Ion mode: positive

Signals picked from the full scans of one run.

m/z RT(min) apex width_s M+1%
255.942 2.68 1.2e4 3 -
177.952 2.68 6.0e3 58 -
493.747 2.68 4.0e3 2 -
624.330 2.68 3.2e3 3 -
272.186 2.69 2.0e4 2 -
215.125 2.69 1.1e4 5 -
417.453 2.69 1.0e4 1 44
417.702 2.69 9.1e3 2 -
474.255 2.69 7.8e3 2 50
556.268 2.69 6.3e3 3 92
814.914 2.69 5.6e3 2 -
399.125 2.69 4.9e3 2 -
336.192 2.69 4.5e3 2 -
446.236 2.69 3.5e3 2 -
387.157 2.69 3.3e3 1 -
672.349 2.69 3.0e3 2 90
617.361 2.69 1.5e4 1 29
272.933 2.69 7.4e3 6 -
537.614 2.69 3.9e3 2 -
683.352 2.69 3.6e3 3 77
615.340 2.70 4.4e3 2 -
793.382 2.70 3.4e3 2 -
580.626 2.70 3.0e3 2 69
777.631 2.70 2.0e4 2 143
147.091 2.70 1.4e4 4 11
948.961 2.70 1.2e4 3 -
766.762 2.70 9.6e3 3 -
541.285 2.70 5.8e3 2 41
787.370 2.70 5.6e3 2 52
766.158 2.70 4.8e3 2 71
957.946 2.70 4.7e3 2 -
330.201 2.70 4.6e3 2 -
957.693 2.70 3.9e3 2 114
580.299 2.70 3.8e3 2 -
630.102 2.70 3.8e3 2 -
207.121 2.70 3.2e3 2 -
319.168 2.70 3.1e3 2 -
758.573 2.71 2.1e4 2 65
948.208 2.71 2.0e4 2 94
766.561 2.71 1.3e4 2 -
947.959 2.71 8.3e3 2 -
766.965 2.71 6.5e3 3 -
257.979 2.71 5.4e3 2 -
787.620 2.71 4.3e3 2 -
763.363 2.71 3.0e3 2 -
773.957 2.71 2.9e3 2 -
511.508 2.72 7.9e3 2 84
511.758 2.72 9.5e3 2 -
681.674 2.72 5.0e3 2 112
298.044 2.72 5.0e3 5 -
236.070 2.72 3.7e3 5 -
736.165 2.73 4.1e3 2 -
524.610 2.73 3.9e3 2 78
735.963 2.73 3.8e3 2 -
516.304 2.73 3.2e3 2 -
272.936 2.73 7.6e3 2 -
491.932 2.73 6.9e3 3 69
492.262 2.73 5.2e3 3 -
623.301 2.73 4.5e3 3 -
637.312 2.74 4.4e3 3 90
610.699 2.74 3.4e3 2 117
413.884 2.74 3.3e3 2 -
478.487 2.74 1.0e4 2 31
478.239 2.74 9.8e3 2 58
394.871 2.74 5.4e3 2 55
273.955 2.75 6.3e3 13 -
335.705 2.75 3.4e3 3 -
415.253 2.75 1.4e4 2 -
300.199 2.75 1.3e4 2 32
365.865 2.75 1.3e4 2 56
538.783 2.75 1.0e4 2 -
538.531 2.75 9.5e3 2 83
257.975 2.75 5.6e3 4 -
453.208 2.75 4.9e3 1 -
447.269 2.75 4.7e3 2 -
218.977 2.75 4.3e3 2 -
431.226 2.75 3.3e3 2 -
431.028 2.75 3.2e3 3 -
378.515 2.75 3.1e3 2 -
548.292 2.76 8.6e3 2 55
384.870 2.76 6.6e3 2 56
360.237 2.76 6.6e3 3 -
343.129 2.76 1.2e4 2 16
509.269 2.77 3.9e3 2 -
416.200 2.78 5.9e3 2 49
277.802 2.78 4.1e3 2 -
793.441 2.78 3.5e3 2 -
680.354 2.78 3.1e3 2 -
509.067 2.78 3.0e3 1 -
356.682 2.78 2.9e3 2 -
255.945 2.79 1.3e4 24 -
441.790 2.79 5.3e3 3 53
126.991 2.79 4.8e3 26 -
882.555 2.79 3.3e3 3 -
372.676 2.79 3.3e3 2 -
245.135 2.80 5.7e3 2 -
236.073 2.80 3.7e3 4 -
555.363 2.80 3.0e3 1 -
231.907 2.80 6.2e3 8 -
118.122 2.80 6.2e3 22 -
